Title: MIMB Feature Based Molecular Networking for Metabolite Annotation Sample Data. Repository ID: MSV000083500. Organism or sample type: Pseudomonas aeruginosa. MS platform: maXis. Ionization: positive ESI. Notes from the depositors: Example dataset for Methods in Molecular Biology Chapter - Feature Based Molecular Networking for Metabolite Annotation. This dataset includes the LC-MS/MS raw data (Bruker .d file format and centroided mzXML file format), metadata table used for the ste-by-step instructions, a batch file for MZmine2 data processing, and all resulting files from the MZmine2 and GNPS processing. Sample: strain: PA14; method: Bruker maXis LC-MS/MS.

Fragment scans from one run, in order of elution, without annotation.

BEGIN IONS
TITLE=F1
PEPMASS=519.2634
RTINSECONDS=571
519.263 100
517.373 4
515.400 5
381.032 3
363.176 4
314.274 2
311.151 2
270.313 2
260.163 2
251.051 3
251.032 2
240.003 2
226.048 3
203.141 2
184.893 5
141.079 3
135.119 2
83.091 2
END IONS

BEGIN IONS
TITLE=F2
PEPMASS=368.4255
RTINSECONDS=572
368.425 100
365.102 2
325.332 12
324.326 48
322.306 2
268.265 8
200.863 2
184.888 5
180.014 2
163.109 3
159.067 2
142.940 3
122.095 2
107.049 2
99.120 2
95.087 5
85.102 2
80.952 2
END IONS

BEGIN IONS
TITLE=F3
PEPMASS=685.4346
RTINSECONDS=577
685.436 100
683.435 8
682.498 7
608.402 7
552.343 12
550.500 11
519.264 8
496.276 13
439.203 8
401.350 7
357.143 7
353.084 7
314.876 7
311.290 8
284.848 7
280.272 7
202.869 7
130.100 8
END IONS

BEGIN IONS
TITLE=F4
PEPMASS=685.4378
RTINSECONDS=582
685.435 100
683.508 5
682.119 6
665.456 7
664.471 7
549.491 9
497.279 8
496.269 14
475.027 6
325.029 5
273.975 6
222.145 5
151.154 7
150.061 5
140.060 5
121.102 5
109.102 9
85.105 7
END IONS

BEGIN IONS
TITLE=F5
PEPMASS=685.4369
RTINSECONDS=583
685.433 100
683.505 5
609.402 3
553.338 4
552.332 8
520.267 6
496.271 9
443.258 4
440.214 3
413.003 4
311.292 5
295.126 6
215.117 3
200.863 6
194.102 5
176.058 4
171.105 4
113.056 3
END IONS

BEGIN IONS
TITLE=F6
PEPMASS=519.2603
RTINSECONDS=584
519.261 100
517.382 2
516.390 2
457.327 2
388.842 1
363.167 2
307.105 1
297.256 2
283.224 2
276.089 1
243.119 1
223.094 2
184.892 2
182.895 2
145.105 2
140.071 1
135.006 3
96.923 1
END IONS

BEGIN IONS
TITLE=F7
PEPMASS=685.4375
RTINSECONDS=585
685.435 100
681.467 3
621.261 3
619.449 3
552.335 7
530.376 3
519.257 8
496.271 5
441.221 4
413.281 4
311.296 4
267.105 3
240.971 3
214.114 4
175.098 3
135.001 4
125.133 3
115.083 3
END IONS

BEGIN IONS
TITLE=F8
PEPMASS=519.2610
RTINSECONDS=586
519.260 100
517.362 3
516.391 2
387.273 2
365.105 2
331.262 1
298.348 2
270.319 2
265.058 1
241.215 1
191.100 2
184.892 2
171.118 2
157.085 2
132.989 1
107.973 2
99.082 2
85.064 2
END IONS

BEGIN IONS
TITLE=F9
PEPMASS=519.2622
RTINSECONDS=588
519.261 100
517.433 1
517.369 2
517.331 1
516.406 1
514.827 1
421.162 1
382.314 1
282.060 1
245.082 1
227.067 1
226.123 1
200.859 2
192.024 1
191.030 1
184.891 2
133.090 2
107.967 1
END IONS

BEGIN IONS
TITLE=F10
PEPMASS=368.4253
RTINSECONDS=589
368.425 100
366.371 2
365.197 1
339.755 1
325.332 7
324.326 24
283.224 1
263.167 1
215.129 1
200.018 1
197.085 1
184.894 1
139.076 1
137.131 2
121.062 1
101.058 1
86.099 1
81.071 2
END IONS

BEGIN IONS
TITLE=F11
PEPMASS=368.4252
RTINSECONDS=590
368.424 100
366.201 2
354.150 1
329.251 1
325.328 9
324.327 21
279.093 1
203.056 1
187.114 2
185.889 1
184.982 1
184.891 4
147.080 1
135.003 4
123.086 1
95.086 1
85.104 4
69.075 1
END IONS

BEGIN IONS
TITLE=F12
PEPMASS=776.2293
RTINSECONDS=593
429.091 32
372.105 16
371.100 39
360.031 13
359.029 23
357.066 29
356.070 43
355.069 100
343.013 14
342.018 17
341.017 50
299.062 17
297.082 15
281.050 69
266.997 33
223.062 47
147.065 18
73.048 14
END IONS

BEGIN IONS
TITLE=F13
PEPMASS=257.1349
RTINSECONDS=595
227.085 4
214.081 4
211.129 4
189.077 8
188.069 34
186.054 5
184.116 7
176.066 18
175.062 100
174.056 11
172.984 4
156.087 4
148.075 10
147.068 37
146.062 19
132.045 7
119.067 4
111.077 4
END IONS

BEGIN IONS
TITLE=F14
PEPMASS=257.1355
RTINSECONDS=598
203.176 4
199.053 4
197.045 4
190.083 4
189.072 6
188.071 18
176.066 5
175.062 100
166.078 4
162.994 4
159.069 6
148.083 4
147.066 10
146.058 19
131.061 4
130.063 6
124.088 4
118.065 4
END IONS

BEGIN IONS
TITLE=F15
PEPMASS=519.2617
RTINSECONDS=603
519.260 100
517.370 2
517.333 1
516.402 1
515.395 1
503.383 1
503.323 1
433.284 1
387.174 1
380.293 2
323.146 1
268.891 1
164.118 1
164.080 1
157.082 1
141.056 1
135.001 1
127.112 2
END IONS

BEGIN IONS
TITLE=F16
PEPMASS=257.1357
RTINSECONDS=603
227.083 4
213.116 6
188.070 9
186.103 4
176.068 5
175.062 100
174.058 5
160.074 5
147.067 34
146.061 6
142.953 4
135.062 3
134.072 4
131.063 4
120.045 3
104.052 4
95.049 4
80.947 4
END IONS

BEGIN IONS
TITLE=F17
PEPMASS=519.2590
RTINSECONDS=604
519.260 100
517.472 1
517.416 1
517.377 1
517.344 2
516.400 1
480.275 1
442.151 1
360.832 1
357.223 1
287.156 1
268.297 1
252.882 1
240.089 1
149.134 1
149.063 1
133.087 2
121.113 1
END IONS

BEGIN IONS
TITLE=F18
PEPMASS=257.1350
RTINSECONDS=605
230.132 5
219.116 6
190.078 8
189.072 9
188.070 19
186.054 12
176.068 7
175.062 100
173.122 6
162.095 7
147.068 23
146.062 25
133.062 8
132.081 5
116.967 5
111.047 6
109.100 5
104.047 6
END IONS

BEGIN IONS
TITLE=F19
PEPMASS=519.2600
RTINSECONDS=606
519.260 100
517.440 1
517.372 7
517.224 1
516.443 1
516.383 2
515.391 2
323.159 1
287.124 1
269.875 1
269.248 1
265.071 1
254.030 1
242.209 1
184.887 1
175.032 1
159.057 1
64.987 1
END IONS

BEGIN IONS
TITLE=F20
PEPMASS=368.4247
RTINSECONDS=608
368.424 100
366.194 2
365.164 1
365.132 1
355.184 1
325.330 7
324.325 28
249.264 2
240.229 1
227.150 1
179.144 1
151.106 1
135.003 4
109.103 1
103.065 1
101.060 1
83.091 2
60.084 1
END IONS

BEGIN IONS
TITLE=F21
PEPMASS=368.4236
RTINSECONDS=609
368.423 100
325.329 6
324.390 1
324.323 24
310.263 1
308.224 1
307.131 2
267.137 1
257.143 1
187.111 1
184.885 2
165.053 1
157.085 2
150.979 1
135.003 3
109.100 2
86.098 1
60.086 2
END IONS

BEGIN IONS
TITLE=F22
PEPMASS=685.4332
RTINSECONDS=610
685.436 100
683.415 6
682.442 7
664.443 5
649.401 5
619.440 6
552.331 6
531.874 5
519.254 7
497.275 6
496.267 9
355.075 5
281.054 6
267.119 5
215.126 6
165.057 8
93.070 6
91.060 7
END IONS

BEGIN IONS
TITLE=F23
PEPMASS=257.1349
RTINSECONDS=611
244.202 4
240.136 4
227.059 4
224.108 4
201.110 4
195.116 5
189.061 4
186.052 5
176.062 10
175.062 100
172.105 4
170.099 4
158.058 4
147.066 17
146.060 14
118.064 7
109.065 4
95.063 4
END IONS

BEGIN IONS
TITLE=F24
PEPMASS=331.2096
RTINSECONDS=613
331.207 100
329.233 12
272.164 6
271.168 6
245.105 6
243.124 7
240.270 8
217.108 6
213.118 6
204.115 7
186.058 6
159.111 7
159.035 7
158.106 8
146.025 7
105.068 7
98.983 7
91.057 20
END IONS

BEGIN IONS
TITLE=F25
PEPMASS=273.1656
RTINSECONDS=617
273.165 100
254.248 6
231.144 9
226.990 6
217.100 6
193.102 9
191.084 10
187.075 6
184.077 12
159.088 9
159.064 6
151.146 8
148.092 6
146.096 7
146.072 7
115.059 10
101.078 6
91.054 17
END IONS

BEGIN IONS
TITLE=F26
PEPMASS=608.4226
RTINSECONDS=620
608.422 100
606.434 1
606.388 2
605.525 2
605.431 2
605.409 2
561.931 1
544.911 2
543.902 2
541.911 2
527.906 4
526.899 3
525.901 7
355.934 4
310.313 2
281.058 1
199.168 2
81.073 1
END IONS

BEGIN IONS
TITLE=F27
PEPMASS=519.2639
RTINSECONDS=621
519.264 100
517.379 8
517.228 2
516.423 3
516.390 3
515.452 3
515.392 6
503.284 2
437.221 2
298.355 3
276.973 2
275.082 3
263.048 2
252.078 2
244.997 2
221.051 2
191.107 2
138.072 2
END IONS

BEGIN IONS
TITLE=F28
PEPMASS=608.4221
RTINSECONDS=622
608.423 100
606.311 3
605.422 6
605.364 2
605.264 2
544.906 4
543.911 7
541.919 2
529.898 3
528.902 4
527.904 7
526.900 16
525.896 25
523.903 4
520.269 4
401.986 3
356.921 3
268.179 3
END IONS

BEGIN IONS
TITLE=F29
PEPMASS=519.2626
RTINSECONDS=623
519.261 100
517.370 12
517.301 3
517.221 2
515.393 3
481.189 2
463.305 2
426.275 2
414.977 2
387.163 2
367.223 2
338.136 2
307.087 2
298.346 3
285.101 2
265.120 2
199.174 3
135.003 2
END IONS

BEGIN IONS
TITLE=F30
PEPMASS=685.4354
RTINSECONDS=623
685.435 100
683.427 6
681.807 3
681.552 4
643.912 4
553.345 6
552.327 5
439.207 3
356.073 4
355.301 4
346.208 3
345.210 3
330.210 3
297.890 3
297.097 3
281.051 4
186.175 3
87.043 4
END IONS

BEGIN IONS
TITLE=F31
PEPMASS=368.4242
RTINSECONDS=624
368.424 100
325.334 7
324.326 27
317.128 1
301.157 1
297.158 1
283.257 1
233.072 1
207.170 1
171.119 1
150.024 2
142.945 1
135.000 2
123.049 2
109.100 3
86.097 1
71.086 3
60.084 1
END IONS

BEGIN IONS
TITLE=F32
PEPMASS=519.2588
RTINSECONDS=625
519.260 100
517.368 11
517.331 4
517.234 2
516.394 4
515.396 5
515.361 2
515.253 2
339.155 3
300.817 3
298.341 5
296.332 2
270.318 4
260.168 2
228.204 2
227.204 3
169.004 2
108.052 2
END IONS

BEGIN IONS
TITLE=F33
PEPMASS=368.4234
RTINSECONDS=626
368.423 100
328.323 1
325.330 8
324.324 27
299.110 1
288.179 1
285.108 1
253.107 1
192.024 1
189.048 1
176.037 1
171.105 1
165.158 1
163.073 1
136.086 1
135.000 2
109.103 2
81.071 1
END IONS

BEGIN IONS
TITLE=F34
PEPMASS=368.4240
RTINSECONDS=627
368.425 100
326.336 2
325.328 8
324.327 20
322.309 1
308.008 1
235.127 1
218.106 1
147.004 1
133.000 1
105.034 1
101.066 1
99.044 1
91.056 1
86.095 1
82.053 1
71.087 1
60.083 2
END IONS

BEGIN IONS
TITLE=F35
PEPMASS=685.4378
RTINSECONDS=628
685.435 100
683.420 5
683.384 4
623.366 6
608.407 6
607.394 7
578.468 4
553.332 6
552.341 6
513.359 4
496.275 12
439.202 5
351.087 4
341.014 7
281.051 5
279.038 4
275.094 5
245.139 5
END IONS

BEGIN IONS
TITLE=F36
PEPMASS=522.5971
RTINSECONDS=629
522.597 100
520.499 1
520.266 11
519.320 2
519.260 34
487.853 1
470.256 1
463.138 1
352.153 1
326.110 1
321.168 1
298.348 2
270.315 2
253.195 1
240.265 1
135.011 1
120.970 1
58.069 1
END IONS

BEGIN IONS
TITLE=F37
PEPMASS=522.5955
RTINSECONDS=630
522.596 100
520.563 1
520.264 9
519.335 1
519.260 30
458.355 1
453.317 1
299.350 1
298.341 2
270.314 4
268.299 1
227.199 1
188.166 1
135.003 1
133.085 1
128.091 1
127.150 1
99.122 1
END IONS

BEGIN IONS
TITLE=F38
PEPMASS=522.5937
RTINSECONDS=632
522.594 100
520.574 1
520.322 1
520.261 10
519.555 1
519.376 1
519.258 26
485.236 1
299.352 1
298.348 1
287.165 1
271.316 1
270.313 3
232.987 1
166.128 1
124.089 1
89.057 1
71.087 1
END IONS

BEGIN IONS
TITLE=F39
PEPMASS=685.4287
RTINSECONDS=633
685.433 100
683.439 3
683.411 3
682.866 4
681.691 3
608.427 4
608.392 7
607.386 4
558.417 6
552.326 7
497.265 4
402.213 4
274.190 3
228.165 3
213.110 5
169.197 6
145.072 4
117.090 6
END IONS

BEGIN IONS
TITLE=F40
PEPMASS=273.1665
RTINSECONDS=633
273.166 100
271.145 10
270.175 10
256.266 12
255.248 6
233.132 8
233.117 6
230.141 11
218.108 6
217.112 6
213.143 6
189.111 9
185.086 6
172.089 16
148.088 11
135.009 6
133.089 6
85.006 8
END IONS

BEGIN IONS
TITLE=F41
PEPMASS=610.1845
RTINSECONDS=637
525.895 26
415.036 20
400.985 20
357.070 26
356.072 38
355.069 100
299.061 13
285.013 14
283.049 10
281.051 50
268.001 10
266.998 46
239.096 15
222.083 15
221.084 60
149.045 14
147.066 35
73.048 12
END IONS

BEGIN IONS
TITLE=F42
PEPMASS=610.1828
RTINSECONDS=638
608.421 17
526.894 22
525.893 25
415.035 14
401.985 14
400.980 26
357.069 14
356.068 42
355.067 100
299.060 19
285.010 16
281.050 35
268.995 15
267.996 14
267.000 48
221.083 49
147.065 37
73.048 18
END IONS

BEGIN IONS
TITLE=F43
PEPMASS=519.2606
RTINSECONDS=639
519.260 100
517.471 2
517.369 8
517.329 3
517.232 4
508.180 2
329.156 2
315.167 2
309.224 2
298.347 8
292.148 2
270.317 7
268.253 2
221.111 2
190.971 2
174.018 2
173.077 2
100.114 2
END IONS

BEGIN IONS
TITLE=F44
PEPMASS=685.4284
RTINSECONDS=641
685.425 100
683.537 5
683.443 7
683.409 4
681.554 4
664.445 5
621.897 3
621.419 5
609.388 5
608.392 4
602.982 3
599.878 4
552.324 6
519.261 4
496.263 7
495.265 3
311.291 5
109.076 3
END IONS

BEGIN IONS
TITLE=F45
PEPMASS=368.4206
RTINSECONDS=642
368.421 100
326.332 1
325.323 11
324.324 32
324.160 1
287.082 1
285.170 1
231.173 1
176.063 1
172.207 1
135.005 1
124.053 1
98.106 1
93.071 1
85.101 1
71.085 2
67.057 1
60.084 2
END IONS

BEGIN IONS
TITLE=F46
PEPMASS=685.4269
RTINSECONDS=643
685.429 100
683.525 2
682.519 2
681.568 2
681.520 2
681.410 2
665.470 2
664.447 2
608.388 3
553.313 2
552.331 5
551.326 2
497.278 2
496.268 4
495.265 2
301.160 2
177.110 4
145.058 2
END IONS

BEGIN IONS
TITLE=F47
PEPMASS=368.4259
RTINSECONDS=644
368.426 100
365.134 1
327.339 1
325.332 9
324.327 25
289.178 1
283.261 1
257.135 2
209.082 2
203.050 1
171.060 1
152.105 1
135.004 2
110.103 1
95.088 1
83.087 1
71.088 1
60.085 2
END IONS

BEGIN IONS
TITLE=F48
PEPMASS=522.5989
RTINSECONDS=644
522.598 100
520.269 8
519.263 25
518.324 1
504.248 1
448.399 1
360.846 1
355.166 1
327.017 1
299.351 1
298.348 2
271.086 1
270.314 1
269.309 1
245.890 1
177.115 1
133.090 1
123.118 1
END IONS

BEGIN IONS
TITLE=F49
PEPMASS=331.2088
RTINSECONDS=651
331.209 100
329.233 14
328.385 10
310.308 11
261.112 7
243.121 12
241.271 7
240.269 16
223.053 6
212.240 7
199.099 13
177.083 6
167.068 7
157.087 7
131.082 7
119.084 17
118.073 6
91.055 33
END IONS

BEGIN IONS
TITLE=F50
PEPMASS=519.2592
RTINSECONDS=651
519.260 100
517.377 15
517.302 5
517.255 3
516.397 4
515.385 3
443.857 3
437.229 3
435.285 2
386.220 3
298.342 3
270.307 2
199.095 2
193.076 3
162.049 2
135.016 3
133.086 3
104.994 4
END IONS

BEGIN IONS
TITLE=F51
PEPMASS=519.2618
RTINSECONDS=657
519.262 100
517.370 6
517.224 4
381.168 1
369.163 2
355.150 2
351.224 2
298.344 8
270.318 2
267.110 2
240.963 2
215.125 2
202.099 2
186.123 2
172.008 1
133.082 1
124.090 1
106.967 2
END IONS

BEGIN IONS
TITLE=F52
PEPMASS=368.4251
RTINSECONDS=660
368.425 100
366.413 2
366.324 1
326.336 1
325.330 11
324.327 32
311.114 1
309.143 1
301.178 1
283.270 1
259.115 1
226.055 1
207.998 1
135.005 2
71.088 1
64.979 1
61.085 1
60.088 2
END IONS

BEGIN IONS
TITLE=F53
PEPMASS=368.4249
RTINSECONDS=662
368.424 100
325.330 6
324.327 30
285.172 1
175.030 1
157.095 1
137.126 1
137.058 1
135.003 3
133.099 1
123.118 1
109.102 1
101.076 1
85.103 1
83.087 1
73.032 1
71.087 1
60.085 1
END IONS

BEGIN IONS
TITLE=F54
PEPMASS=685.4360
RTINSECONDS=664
685.434 100
683.525 3
683.434 2
681.567 1
664.461 3
608.398 2
607.396 2
553.332 2
552.323 2
497.276 2
496.267 2
431.259 2
355.122 2
341.167 1
283.267 1
221.079 1
132.988 1
101.069 2
END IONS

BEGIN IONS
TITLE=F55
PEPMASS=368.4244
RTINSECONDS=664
368.425 100
326.336 1
326.290 1
325.332 10
324.326 31
323.155 1
313.206 1
307.161 1
283.267 2
273.168 1
255.151 1
151.071 1
137.041 1
135.003 2
86.096 1
85.102 2
71.086 2
60.084 3
END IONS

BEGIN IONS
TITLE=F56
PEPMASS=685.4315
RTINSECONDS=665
685.432 100
683.452 2
683.416 2
682.438 2
664.445 2
609.389 1
608.386 1
552.327 3
551.324 2
497.265 2
496.270 2
495.256 2
442.330 2
359.071 1
341.019 3
240.098 1
147.068 1
99.119 1
END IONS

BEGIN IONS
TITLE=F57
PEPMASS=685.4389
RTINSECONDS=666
685.440 100
683.517 3
552.337 4
497.279 5
431.088 5
429.091 11
400.980 3
360.028 3
357.068 3
355.070 6
343.025 4
342.020 5
341.019 8
223.086 3
221.087 3
147.070 5
133.085 3
64.982 3
END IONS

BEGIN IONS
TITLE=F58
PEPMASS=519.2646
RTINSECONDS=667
519.263 100
517.397 3
517.368 3
516.396 6
515.395 4
455.364 2
440.950 2
437.285 2
371.129 3
299.061 2
298.344 3
298.127 2
225.111 2
221.073 2
203.034 2
199.138 2
156.986 2
128.958 2
END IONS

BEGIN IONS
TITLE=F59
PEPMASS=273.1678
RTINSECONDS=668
273.167 100
271.152 10
256.202 6
255.197 6
237.025 7
232.149 7
230.160 7
214.053 7
209.950 7
204.095 10
187.109 6
175.088 9
159.084 7
150.106 8
147.104 8
135.006 10
124.078 8
107.063 7
END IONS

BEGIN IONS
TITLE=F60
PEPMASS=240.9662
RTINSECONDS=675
227.133 15
200.055 11
177.010 18
174.011 16
173.079 15
171.102 17
162.999 28
161.020 16
160.089 17
158.189 13
157.083 89
142.122 11
137.098 13
132.989 12
107.966 21
105.998 20
104.993 100
90.977 77
END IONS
